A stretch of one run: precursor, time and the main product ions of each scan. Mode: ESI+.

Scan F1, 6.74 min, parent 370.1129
m/z	相対強度
77.040	1
95.050	3
105.034	100
106.036	7
148.989	1
150.984	2
163.075	37
164.077	3
168.995	1
191.000	2
209.026	2
212.984	2
235.001	1
237.005	1
253.014	5
255.014	2
293.035	4
295.046	2
311.059	1
317.011	1
334.018	2
368.145	2

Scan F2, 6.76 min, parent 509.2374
m/z	相対強度
105.034	76
106.037	6
163.075	98
164.078	11
179.002	5
197.012	12
215.022	15
249.095	5
261.077	6
295.085	5
301.109	38
302.113	5
313.096	4
319.049	12
362.127	92
363.129	11
381.102	16
399.113	65
400.115	14
503.138	100
504.140	30
505.145	7

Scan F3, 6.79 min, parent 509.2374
m/z	相対強度
105.034	75
106.036	5
163.075	86
164.079	10
179.002	6
197.013	10
215.022	21
261.077	5
295.085	4
301.041	4
301.109	34
302.110	4
319.048	11
362.127	92
363.130	12
381.101	16
382.106	4
399.112	58
400.112	15
503.139	100
504.142	31
505.147	4

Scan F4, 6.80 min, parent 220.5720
m/z	相対強度
77.040	7
95.046	11
105.034	85
149.989	5
150.983	26
160.991	24
168.996	9
179.000	36
197.012	56
212.983	7
215.022	100

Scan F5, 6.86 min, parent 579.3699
m/z	相対強度
89.061	62
102.069	22
121.066	44
133.088	100
144.077	38
147.084	24
149.097	16
165.092	15
166.093	22
177.114	53
242.285	15
247.208	48
248.212	16
291.235	39
365.141	16
366.143	15
407.209	51
451.238	49
452.241	15
495.262	34
539.291	15
569.323	14

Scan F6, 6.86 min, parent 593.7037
m/z	相対強度
87.047	12
89.061	61
102.069	15
121.066	36
124.082	12
133.088	100
144.078	29
146.095	14
147.080	26
165.092	18
166.093	27
177.115	54
188.105	15
221.139	16
247.208	54
291.233	27
363.181	15
407.206	33
451.236	41
495.264	30
569.315	13
591.416	26

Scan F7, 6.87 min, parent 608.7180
m/z	相対強度
89.062	12
102.070	7
121.066	8
133.087	31
144.079	16
147.082	8
166.090	11
177.115	16
188.104	6
221.142	8
247.208	18
277.218	7
291.237	9
295.229	9
317.212	100
318.214	14
365.142	9
407.210	8
451.237	15
495.261	10
605.431	19
606.437	13

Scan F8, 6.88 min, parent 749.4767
m/z	相対強度
89.063	6
102.070	2
121.068	3
124.083	3
133.089	12
144.081	5
147.083	2
165.095	2
166.095	5
177.116	6
188.107	3
221.142	2
247.212	8
291.239	7
292.242	2
407.215	3
451.241	4
495.271	2
746.460	8
746.965	8
747.473	5
749.469	100

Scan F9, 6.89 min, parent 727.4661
m/z	相対強度
89.063	43
102.071	16
121.068	23
124.084	17
133.089	100
144.080	35
146.097	14
147.085	18
165.094	15
166.094	30
177.117	55
188.107	15
210.125	15
221.146	14
247.211	71
291.239	55
407.214	20
451.243	25
495.268	23
724.445	69
724.950	56
725.457	28

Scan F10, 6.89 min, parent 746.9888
m/z	相対強度
89.063	39
102.070	13
121.068	18
124.083	17
131.073	10
133.089	100
144.081	30
146.097	11
147.084	12
155.104	13
165.095	18
166.095	26
177.117	46
188.109	14
210.123	11
221.144	14
247.212	63
291.240	59
292.244	11
407.216	19
451.243	24
495.271	18

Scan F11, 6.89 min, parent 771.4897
m/z	相対強度
89.063	5
121.068	3
124.084	2
133.090	13
144.081	6
146.097	2
165.095	2
166.095	4
177.117	7
188.106	3
210.122	2
221.143	2
247.211	8
291.239	7
292.243	2
407.215	3
451.244	4
495.271	2
768.473	10
768.981	9
769.491	4
771.482	100

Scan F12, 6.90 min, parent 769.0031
m/z	相対強度
89.062	53
121.068	24
124.084	14
133.089	100
144.081	37
147.084	19
155.103	12
165.095	21
166.094	41
175.101	16
177.117	64
188.108	19
210.121	14
221.144	24
247.212	84
248.215	12
291.240	84
292.242	14
407.216	26
451.243	27
495.271	19
766.525	13

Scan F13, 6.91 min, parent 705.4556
m/z	相対強度
89.063	2
121.069	1
133.090	4
144.081	1
163.080	4
166.096	1
177.118	2
243.107	1
247.213	3
291.241	2
365.148	100
366.151	20
367.153	2
407.217	1
451.244	1
702.434	3
702.937	3
703.442	1

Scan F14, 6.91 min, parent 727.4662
m/z	相対強度
89.062	5
121.068	2
124.083	2
133.090	12
144.082	5
147.085	2
155.104	2
165.097	2
166.096	4
177.118	7
188.109	2
221.146	2
247.213	7
291.242	6
407.217	3
451.246	4
495.271	3
724.449	8
724.954	8
725.459	4
725.965	2
727.458	100

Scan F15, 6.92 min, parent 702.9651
m/z	相対強度
89.063	6
102.071	2
121.068	3
124.085	2
133.090	14
144.081	5
147.084	2
163.081	7
165.096	3
166.096	4
177.117	7
188.109	2
221.144	2
247.213	9
248.217	1
291.240	8
292.243	2
365.148	100
366.151	9
407.215	4
451.245	4
495.273	2

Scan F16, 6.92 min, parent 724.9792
m/z	相対強度
89.063	49
121.069	24
124.084	20
133.090	100
144.081	36
146.098	12
147.084	17
155.103	14
165.096	24
166.095	26
177.117	55
188.109	18
210.123	15
221.145	14
247.214	71
248.218	12
291.240	51
292.244	12
365.148	24
407.218	26
451.245	31
495.275	18

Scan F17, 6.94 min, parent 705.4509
m/z	相対強度
89.063	3
121.069	2
124.085	1
133.090	9
144.082	3
165.096	2
166.095	3
177.118	5
188.108	2
221.146	2
247.213	5
248.215	2
291.241	5
365.148	27
366.152	5
407.218	2
451.245	2
495.276	2
702.437	7
702.937	5
703.445	3
705.446	100

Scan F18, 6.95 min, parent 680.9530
m/z	相対強度
89.064	20
102.071	6
121.069	14
124.085	7
133.091	47
144.082	22
147.086	9
165.095	10
166.095	15
177.117	28
188.109	11
221.145	6
247.213	33
289.198	6
291.240	24
337.115	37
338.122	8
365.148	100
366.151	19
407.219	11
451.247	16
495.272	10

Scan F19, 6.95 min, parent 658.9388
m/z	相対強度
89.063	42
102.071	14
121.068	35
124.085	16
133.090	100
144.081	35
147.085	22
149.100	13
165.096	20
166.096	24
175.103	13
177.117	44
188.109	14
210.124	13
221.144	19
247.213	75
248.216	16
291.240	53
365.148	55
407.217	27
451.246	29
495.274	20

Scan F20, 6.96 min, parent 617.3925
m/z	相対強度
89.063	3
121.068	3
133.090	6
144.081	2
147.085	2
166.095	2
177.117	4
247.214	5
291.242	3
393.983	2
407.217	2
451.242	2
456.001	2
476.007	2
478.004	5
495.273	2
540.024	10
558.034	4
614.380	10
614.881	7
615.383	3
617.389	100

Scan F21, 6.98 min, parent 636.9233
m/z	相対強度
85.104	11
89.063	47
102.071	10
121.068	34
124.084	11
133.089	100
144.081	25
147.084	17
149.100	12
165.095	17
166.096	21
177.117	47
188.109	15
221.141	11
247.212	55
248.216	13
291.242	45
337.115	16
407.215	24
451.245	28
495.272	18
633.436	11

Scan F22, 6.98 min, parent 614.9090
m/z	相対強度
89.063	43
102.071	14
121.068	50
124.083	14
133.090	100
144.081	32
147.084	26
163.116	15
165.095	24
166.095	39
177.117	55
188.109	15
209.124	14
221.144	18
247.213	76
248.218	18
291.240	58
317.218	43
319.234	27
407.216	31
451.245	41
495.272	19

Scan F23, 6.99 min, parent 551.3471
m/z	相対強度
89.063	4
121.069	6
124.084	1
133.089	8
144.081	2
147.083	1
149.100	1
165.095	1
166.096	2
177.117	3
247.213	6
248.216	1
291.241	2
407.217	2
451.244	3
495.272	2
548.337	12
548.839	9
549.335	9
549.664	4
549.840	1
551.346	100

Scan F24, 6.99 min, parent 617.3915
m/z	相対強度
89.063	3
121.068	3
133.089	6
144.080	3
177.117	3
247.212	4
291.241	2
319.232	2
331.962	2
393.981	4
407.217	2
415.982	2
451.244	2
456.000	3
476.008	4
478.004	7
540.021	21
558.034	7
614.378	10
614.880	7
615.381	4
617.388	100

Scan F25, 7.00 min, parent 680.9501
m/z	相対強度
89.063	24
102.070	8
121.068	16
133.089	52
134.094	7
144.081	12
147.084	9
149.100	6
165.095	10
166.095	14
177.116	27
188.109	7
221.143	8
247.213	30
248.217	8
291.239	27
337.115	52
365.146	100
366.149	23
407.215	12
451.243	14
495.271	9

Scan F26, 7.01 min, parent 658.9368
m/z	相対強度
87.047	12
89.063	42
121.069	24
124.084	13
133.089	100
144.080	36
147.084	15
149.099	15
165.095	28
166.096	34
177.117	62
188.108	14
210.122	15
221.144	19
247.212	66
248.215	13
291.240	60
365.145	51
366.150	12
407.215	29
451.243	30
495.269	20

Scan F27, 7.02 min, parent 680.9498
m/z	相対強度
89.063	13
121.068	10
124.083	6
133.089	38
144.080	14
147.084	5
149.101	6
165.095	7
166.096	10
177.117	19
188.107	6
221.144	6
247.213	27
291.240	21
337.113	45
338.117	11
365.146	100
366.149	22
407.217	10
451.242	9
495.270	6
677.458	6

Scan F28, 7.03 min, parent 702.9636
m/z	相対強度
89.062	40
102.070	15
121.067	34
133.089	100
144.081	38
147.082	15
149.101	15
165.096	15
166.095	38
177.116	66
188.109	19
221.144	14
247.213	77
248.213	18
291.240	52
292.244	18
363.188	15
365.148	59
407.212	29
451.243	30
495.270	28
701.416	19

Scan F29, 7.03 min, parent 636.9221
m/z	相対強度
87.048	12
89.063	41
102.071	16
121.068	39
124.083	15
133.089	100
144.081	27
147.083	24
149.100	13
165.095	20
166.095	23
177.118	47
188.109	17
247.212	72
248.215	13
291.239	56
337.113	59
338.118	24
407.219	29
451.242	32
495.270	27
633.433	27

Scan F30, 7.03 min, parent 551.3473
m/z	相対強度
89.063	4
121.067	4
133.089	6
144.079	3
147.083	3
149.098	2
165.097	2
166.094	2
177.119	3
221.144	1
247.212	4
248.218	1
251.088	2
291.240	3
407.219	3
451.241	3
452.242	2
495.271	2
548.334	9
548.841	8
549.335	6
551.345	100

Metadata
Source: Homo sapiens
Mass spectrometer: maXis
Preparation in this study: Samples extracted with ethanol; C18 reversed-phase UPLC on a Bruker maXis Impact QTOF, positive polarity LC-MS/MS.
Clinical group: healthy late preterm infant
Material: skin swab
Method: C18 RP-UPLC maXis Impact positive mode
MassIVE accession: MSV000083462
